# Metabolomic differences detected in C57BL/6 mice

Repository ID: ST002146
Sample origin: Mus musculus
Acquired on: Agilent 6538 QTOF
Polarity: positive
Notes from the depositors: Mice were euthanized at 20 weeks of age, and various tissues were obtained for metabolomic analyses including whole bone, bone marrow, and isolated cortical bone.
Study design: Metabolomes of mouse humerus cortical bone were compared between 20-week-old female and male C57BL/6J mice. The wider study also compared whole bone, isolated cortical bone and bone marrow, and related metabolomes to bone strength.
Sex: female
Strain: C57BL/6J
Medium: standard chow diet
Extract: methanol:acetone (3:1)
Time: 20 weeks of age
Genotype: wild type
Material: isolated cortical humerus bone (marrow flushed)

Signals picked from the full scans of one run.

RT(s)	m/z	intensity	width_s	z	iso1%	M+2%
211	100.109	1.7e4	10	-	-	-
211	284.179	1.3e4	7	-	-	-
213	102.088	4.7e5	8	1	7	-
213	122.095	3.5e5	15	-	-	-
213	134.113	3.4e5	8	1	9	23
213	120.101	2.5e5	7	-	-	-
213	118.120	5.0e4	10	1	8	-
214	160.127	5.1e4	20	-	-	-
214	570.313	3.4e4	14	-	-	-
218	112.895	1.8e5	26	-	-	-
218	114.891	8.4e4	26	-	-	-
220	585.277	1.7e5	10	1	26	13
220	569.309	1.2e5	14	-	-	-
222	204.118	1.6e4	16	-	-	-
226	104.104	1.2e7	37	1	6	-
226	104.321	6.1e4	16	-	-	-
226	243.177	2.6e4	12	1	14	39
230	112.046	1.3e5	45	1	7	-
233	629.305	2.7e5	11	1	30	13
233	282.043	8.1e4	19	1	12	-
233	162.109	7.2e4	27	1	10	-
233	266.068	6.0e4	20	1	11	-
233	200.064	2.0e4	18	1	13	9
235	613.337	1.2e5	11	1	32	8
237	192.121	4.8e4	22	-	-	-
239	192.010	7.4e4	5	-	-	-
239	176.035	3.9e4	7	-	-	-
239	207.982	3.2e4	5	-	-	-
241	618.343	1.4e4	14	2	55	-
243	154.056	5.9e4	11	1	7	-
243	138.101	3.0e4	35	1	10	-
243	301.049	1.2e4	11	-	-	-
244	132.075	5.3e5	12	1	6	-
244	114.062	1.9e4	15	-	-	-
245	148.000	2.1e5	10	1	3	4
245	126.019	1.1e5	11	1	2	4
245	523.040	2.5e4	8	1	15	23
245	398.027	2.4e4	8	-	-	-
245	160.132	2.3e4	22	-	-	-
245	435.984	2.1e4	10	-	-	-
245	441.988	1.7e4	10	-	-	-
245	273.011	1.5e4	10	-	-	-
245	795.051	1.5e4	8	1	21	-
245	263.143	1.2e4	7	-	-	-
247	169.983	1.7e5	27	1	3	5
247	332.953	6.3e4	27	1	8	18
247	163.975	3.4e4	8	-	-	-
247	463.970	2.8e4	25	1	13	15
247	420.012	2.4e4	8	1	12	-
247	457.967	1.9e4	10	-	-	-
247	294.997	1.8e4	11	-	-	-
247	773.934	1.4e4	11	1	20	39
247	273.017	1.4e4	11	-	-	-
247	833.002	1.2e4	10	-	-	-
248	673.330	1.9e5	11	1	31	15
248	185.958	1.2e5	33	-	-	-
248	657.363	9.3e4	11	1	36	8
248	479.950	4.6e4	25	1	12	-
248	316.980	4.3e4	26	-	-	-
248	495.920	3.3e4	25	1	12	-
248	626.942	2.5e4	12	-	-	-
248	642.918	2.1e4	12	1	14	37
248	789.911	1.5e4	11	1	21	46
249	340.176	1.8e4	11	2	49	-
249	187.955	1.6e4	33	-	-	-
254	640.354	1.3e4	12	2	88	-
259	364.901	1.3e4	30	-	-	-
260	160.127	1.5e4	18	-	-	-
260	420.012	1.2e4	7	-	-	-
262	348.923	3.9e4	30	1	7	26
262	203.929	1.6e4	38	-	-	-
263	701.385	4.6e4	10	1	33	9
263	362.189	3.0e4	11	1	10	-
264	717.363	1.1e5	14	1	37	16
264	103.952	6.6e4	63	-	-	-
264	370.175	1.2e4	11	2	34	-
266	201.928	7.9e4	38	1	5	-
266	105.951	3.4e4	56	-	-	-
270	103.127	1.2e4	18	-	-	-
271	136.110	5.4e4	35	-	-	-
274	112.895	2.4e4	18	-	-	-
274	114.891	1.4e4	16	-	-	-
275	102.127	1.6e5	30	-	-	-
275	122.923	1.8e4	12	-	-	-
278	761.388	6.9e4	11	1	36	17
278	392.186	2.6e4	10	2	45	-
278	400.174	1.9e4	10	2	46	-
278	745.408	1.6e4	10	-	-	-
278	384.196	1.6e4	8	2	40	-
279	176.062	2.3e4	7	-	-	-
281	188.065	2.5e4	10	-	-	-
281	210.043	1.3e4	10	-	-	-
282	120.078	4.0e5	8	1	10	-
282	103.053	7.9e4	10	-	-	-
282	166.083	2.8e4	10	-	-	-
282	172.130	1.7e4	7	-	-	-
282	226.022	1.7e4	12	-	-	-
282	131.046	1.1e4	10	-	-	-
284	165.050	3.6e4	8	-	-	-
284	119.048	1.8e4	8	-	-	-
284	776.548	1.6e4	10	1	49	-
284	257.990	1.1e4	10	-	-	-
285	176.159	5.9e4	7	1	9	-
285	748.516	3.2e4	8	1	46	-
285	752.547	2.3e4	14	1	43	-
285	774.534	1.3e4	11	1	58	-
285	770.503	1.1e4	8	1	54	-
286	724.516	3.2e4	10	1	47	-
286	814.527	2.1e4	12	1	49	26
286	830.505	1.6e4	15	-	-	-
286	750.535	1.5e4	12	1	48	-
286	746.501	1.5e4	8	1	32	-
288	792.543	5.0e4	10	-	-	-
288	790.527	2.0e4	14	1	45	-
288	830.495	1.9e4	14	1	41	27
289	768.544	3.3e4	11	1	50	-
289	764.510	2.8e4	10	1	49	-
289	786.494	1.3e4	5	-	-	-
290	766.521	1.3e4	12	1	42	-
290	765.510	1.1e4	15	-	-	-
292	188.065	6.9e4	11	-	-	-
292	207.982	3.6e4	22	-	-	-
292	414.202	2.4e4	10	1	17	-
292	422.189	2.2e4	7	2	38	-
292	267.107	1.4e4	10	1	14	-
292	200.064	1.4e4	10	1	9	-
293	805.411	4.2e4	8	1	34	-
293	345.061	3.0e4	11	1	13	11
293	146.056	1.7e4	11	-	-	-
293	702.536	1.4e4	11	1	41	-
294	162.109	1.2e5	14	-	-	-
294	102.088	8.7e4	7	-	-	-
294	323.077	2.0e4	10	-	-	-
294	744.545	1.8e4	10	1	40	-
294	115.048	1.5e4	15	-	-	-
294	263.143	1.4e4	12	-	-	-
294	361.031	1.3e4	11	-	-	-
294	746.558	1.1e4	8	1	40	-
296	192.121	4.1e5	11	-	-	-
296	114.065	5.3e4	10	-	-	-
296	193.120	3.7e4	11	1	16	-
296	332.198	3.1e4	10	1	17	-
296	329.087	2.3e4	11	1	11	-
296	172.130	2.1e4	8	1	13	-
296	718.528	1.3e4	8	1	41	29
296	231.164	1.3e4	16	1	15	-
297	176.035	6.4e4	14	1	6	-
297	307.108	3.5e4	10	1	14	-
299	154.056	1.8e5	11	1	6	-
299	170.028	1.5e5	14	1	6	-
299	285.124	4.7e4	11	-	-	-
300	132.075	1.9e6	14	1	5	-
300	208.112	9.8e4	11	1	11	-
301	120.078	9.7e5	14	1	9	-
301	103.053	1.7e5	14	-	-	-
301	166.083	6.2e4	14	1	11	-
301	107.045	4.2e4	14	-	-	-
301	203.135	2.7e4	11	1	13	-
301	131.046	2.6e4	14	-	-	-
301	282.113	2.4e4	7	1	12	-
301	105.043	1.9e4	5	-	-	-
301	241.152	1.6e4	15	-	-	-
303	136.074	2.3e5	12	1	9	-
303	165.050	1.1e5	14	-	-	-
303	119.048	5.6e4	14	-	-	-
303	182.080	4.0e4	12	1	11	-
303	118.082	3.9e4	12	-	-	-
303	147.041	3.6e4	12	-	-	-
304	148.038	9.1e4	8	-	-	-
304	310.169	4.0e4	7	1	16	-
304	176.159	2.9e4	12	1	10	-
304	158.114	1.9e4	14	1	13	-
304	407.224	1.4e4	15	1	25	-
304	213.119	1.2e4	7	-	-	-
307	100.109	4.9e4	20	1	7	-
307	130.048	2.4e4	11	-	-	-
307	229.976	1.8e4	12	-	-	-
307	849.435	1.4e4	10	1	45	26
307	317.153	1.1e4	12	1	23	-
308	365.293	4.5e4	10	1	21	-
308	428.227	3.6e4	10	2	40	-
308	436.209	2.7e4	8	2	39	-
308	214.003	2.3e4	12	1	8	-
308	833.464	1.9e4	10	-	-	-
309	229.149	1.8e5	20	-	-	-
309	102.053	6.3e4	11	-	-	-
309	103.952	2.9e4	80	-	-	-
309	230.155	2.4e4	18	-	-	-
309	188.069	2.1e4	14	-	-	-
309	836.531	2.0e4	20	1	50	-
312	164.028	2.5e4	10	-	-	-
312	136.110	2.1e4	110	-	-	-
312	179.997	1.7e4	12	-	-	-
312	563.251	1.4e4	10	1	31	-
314	164.024	2.8e4	12	-	-	-
314	288.197	2.3e4	8	1	23	-
314	812.533	1.2e4	25	1	55	-
314	547.279	1.2e4	10	-	-	-
315	357.209	5.6e4	14	1	19	-
315	144.045	1.8e4	10	-	-	-
318	124.086	1.3e6	48	1	8	-
318	138.101	9.2e4	50	1	10	-
318	102.127	3.2e4	64	-	-	-
318	274.185	1.4e4	11	1	20	-
318	150.012	1.3e4	8	-	-	-
319	154.021	2.6e4	11	-	-	-
319	152.115	1.2e4	91	-	-	-
320	116.069	3.1e5	19	1	7	-
320	176.007	1.7e4	16	-	-	-
320	112.895	1.7e4	20	-	-	-
320	333.995	1.1e4	10	-	-	-
322	160.031	5.7e4	14	1	6	-
322	590.285	2.4e4	8	1	25	8
322	606.260	1.9e4	8	1	34	-
322	458.228	1.8e4	10	2	37	-
322	877.485	1.6e4	10	1	49	16
322	296.044	1.6e4	14	-	-	-
323	450.237	4.4e4	8	2	40	-
324	288.221	2.2e4	12	1	18	-
326	158.114	7.7e4	20	-	-	-
326	207.010	4.3e4	12	-	-	-
326	222.984	1.1e4	12	-	-	-
327	191.038	6.9e4	19	-	-	-
327	397.250	1.8e4	14	-	-	-
327	112.050	1.3e4	15	-	-	-
328	140.066	2.3e5	22	1	5	-
328	257.141	1.9e5	20	1	12	2
328	156.039	1.1e5	11	1	5	-
328	194.112	4.4e4	18	-	-	-
328	283.160	3.0e4	15	1	14	-
328	166.079	1.6e4	14	-	-	-
330	297.176	1.2e4	12	-	-	-
333	130.048	6.3e4	19	1	7	-
333	488.306	4.0e4	11	1	26	-
333	490.321	2.5e4	11	1	28	-
334	466.326	2.7e5	11	1	26	4
334	464.308	1.9e5	11	1	26	-
334	486.287	2.5e4	11	1	27	-
335	462.294	4.2e4	11	1	25	-
335	452.306	1.5e4	12	1	31	-
337	438.289	5.7e5	11	1	25	4
337	144.099	1.3e5	20	1	8	-
337	460.277	7.2e4	11	1	28	-
337	472.255	4.2e4	10	2	39	-
337	476.246	1.7e4	10	1	25	-
337	385.267	1.4e4	12	1	29	-
337	875.580	1.3e4	10	1	57	16
339	526.282	2.0e5	12	1	33	13
339	502.284	5.0e4	14	1	31	-
342	118.082	1.3e6	22	1	5	-
342	480.300	4.7e4	11	1	27	-
342	504.297	3.8e4	12	1	28	-
342	235.163	1.3e4	14	-	-	-
343	482.314	2.1e5	11	1	25	6
345	454.290	7.9e4	10	1	28	5
345	478.282	2.3e4	12	1	30	-
346	454.283	8.4e4	11	1	27	5
346	476.269	1.9e4	11	1	27	-
348	627.526	1.1e4	14	1	50	18
352	468.341	4.5e4	11	1	26	7
352	494.264	2.9e4	8	2	51	-
352	502.253	1.2e4	5	2	57	-
353	878.557	3.1e4	8	1	52	-
354	440.308	6.8e4	10	1	25	4
354	462.286	1.4e4	8	1	30	-
356	854.559	2.7e4	10	1	51	-
357	790.566	2.5e4	10	1	50	-
358	834.589	3.4e5	8	1	52	21
358	832.571	1.0e5	7	1	44	-
358	856.574	5.1e4	8	1	54	26
358	852.538	1.7e4	8	1	50	-
358	872.546	1.3e4	8	1	54	28
360	810.591	2.6e5	8	1	47	19
360	830.555	1.3e5	8	-	-	-
360	818.591	3.6e4	8	1	52	-
360	766.560	1.6e4	18	1	53	-
360	838.623	1.5e4	7	1	47	-
361	806.556	9.2e5	7	1	49	25
361	828.542	1.3e5	7	1	52	-
361	792.582	7.1e4	8	1	54	76
361	844.515	2.8e4	7	1	48	28
361	886.502	1.2e4	7	1	45	54
363	782.559	4.9e5	8	1	48	29
363	804.542	8.9e4	8	1	49	-
363	796.611	3.7e4	7	1	44	-
364	768.583	1.1e5	8	1	45	36
364	778.526	1.3e4	11	-	-	-
365	786.592	2.7e5	8	1	46	-
365	788.602	1.3e5	7	1	40	-
365	516.277	3.9e4	8	2	46	-
365	113.068	1.3e4	37	-	-	-
367	780.546	7.6e4	8	1	51	-
367	772.609	3.7e4	7	1	48	-
367	798.527	2.1e4	7	1	51	-
367	840.514	1.1e4	8	1	70	56
368	760.572	7.8e5	7	1	42	25
368	758.560	5.5e5	7	1	45	-
368	138.101	8.1e4	63	-	-	-
369	746.596	2.1e5	7	1	44	-
369	732.542	1.6e5	8	1	46	-
369	744.582	1.2e5	7	1	44	-
369	478.320	3.3e4	16	1	26	6
369	754.523	2.5e4	7	1	44	-
369	730.529	1.5e4	8	1	46	-
371	124.082	1.2e6	30	-	-	-
371	734.557	1.0e6	5	1	42	10
371	756.540	1.5e5	8	1	45	-
371	718.565	3.9e4	8	1	37	-
371	814.497	1.4e4	7	1	41	50
372	720.580	3.3e5	5	1	41	12
372	742.562	4.6e4	7	1	42	-
373	706.534	9.4e4	8	1	52	13
373	692.552	2.4e4	5	1	46	11
373	728.509	2.0e4	7	1	46	-
378	159.073	1.4e4	38	-	-	-
379	538.293	2.8e4	12	2	50	-
379	220.064	1.3e4	37	1	10	-
380	538.285	2.4e4	11	1	23	-
380	526.306	2.2e4	25	1	33	10
380	427.292	1.2e4	7	1	41	-
380	853.574	1.1e4	7	1	55	50
384	164.925	1.2e4	46	-	-	-
388	230.092	1.5e5	7	1	13	4
388	186.100	1.4e5	7	1	11	5
388	127.028	1.1e5	7	1	6	-
388	252.075	4.1e4	8	1	14	-
388	481.162	1.5e4	5	-	-	-
388	286.011	1.4e4	7	1	15	52
388	459.181	1.2e4	7	-	-	-
388	268.046	1.1e4	8	1	13	16
390	274.052	1.6e4	10	-	-	-
391	560.300	2.8e4	7	2	54	-
394	813.673	3.0e5	7	1	48	-
394	835.654	5.6e4	7	1	50	-
394	435.302	2.6e4	8	2	48	-
394	398.332	2.3e4	10	-	-	-
394	399.339	1.6e4	8	-	-	-
394	398.839	1.4e4	7	-	-	-
394	436.304	1.3e4	8	2	53	-
394	434.801	1.1e4	10	-	-	-
395	811.661	2.0e5	7	1	52	-
395	833.645	3.7e4	8	1	45	-
395	809.641	2.5e4	7	1	54	-
395	434.294	2.0e4	7	-	-	-
395	801.674	1.5e4	8	1	53	13
395	785.646	1.4e4	7	1	46	-
397	787.655	8.1e4	8	1	51	16
397	385.328	1.3e4	8	2	46	-
398	705.582	8.2e4	5	1	43	10
398	759.633	3.4e4	7	1	50	-
399	357.294	1.4e4	10	-	-	-
399	133.928	1.2e4	104	-	-	-
401	731.601	1.1e5	7	1	45	12
401	753.577	2.3e4	7	1	50	17
402	703.569	9.0e5	7	1	42	11
402	725.546	2.0e5	7	1	43	10
402	343.281	7.1e4	7	2	49	-
402	184.070	5.7e4	10	1	6	-
402	380.246	3.3e4	7	2	43	-
402	264.262	2.6e4	8	-	-	-
402	701.551	2.1e4	7	1	50	-
402	371.239	1.4e4	7	2	47	-
402	502.494	1.1e4	7	1	36	-
402	400.758	1.1e4	7	-	-	-
403	379.243	1.8e4	8	2	54	-
403	370.241	1.5e4	8	2	52	-
403	689.554	1.3e4	8	1	46	-
405	582.319	1.9e4	8	2	50	-
406	719.563	2.4e4	5	1	42	-
409	100.953	4.2e4	158	-	-	-
409	103.952	2.5e4	240	-	-	-
410	506.353	1.1e4	7	1	29	-
413	480.338	1.1e5	7	1	25	-
413	502.323	2.6e4	7	1	29	-
416	568.330	5.2e5	8	1	33	-
416	590.311	1.6e5	8	1	36	12
416	570.346	6.0e4	10	1	25	17
416	203.145	3.3e4	29	1	13	-
416	606.286	2.9e4	8	1	35	-
416	1113.674	1.4e4	7	1	70	32
417	524.361	6.5e5	7	1	29	6
417	546.344	2.2e5	7	1	28	-
417	544.330	1.6e5	8	1	29	-
417	566.317	3.5e4	11	1	38	-
417	604.326	1.6e4	8	2	47	-
417	240.095	1.5e4	14	-	-	-
417	592.459	1.2e4	7	1	33	-
418	522.348	2.1e5	8	1	30	-
418	590.446	3.0e4	7	1	36	-
420	564.432	2.2e4	7	1	31	22
420	1041.668	1.7e4	7	1	56	-
420	1039.658	1.3e4	5	1	50	-
421	496.331	1.6e6	7	1	25	4
421	518.318	4.5e5	7	1	28	-
421	520.331	1.6e5	7	1	28	-
421	1013.641	6.7e4	5	1	52	25
421	542.311	4.6e4	7	1	33	-
421	562.417	4.1e4	5	1	32	-
421	991.660	4.1e4	5	1	44	-
421	314.027	2.5e4	18	-	-	-
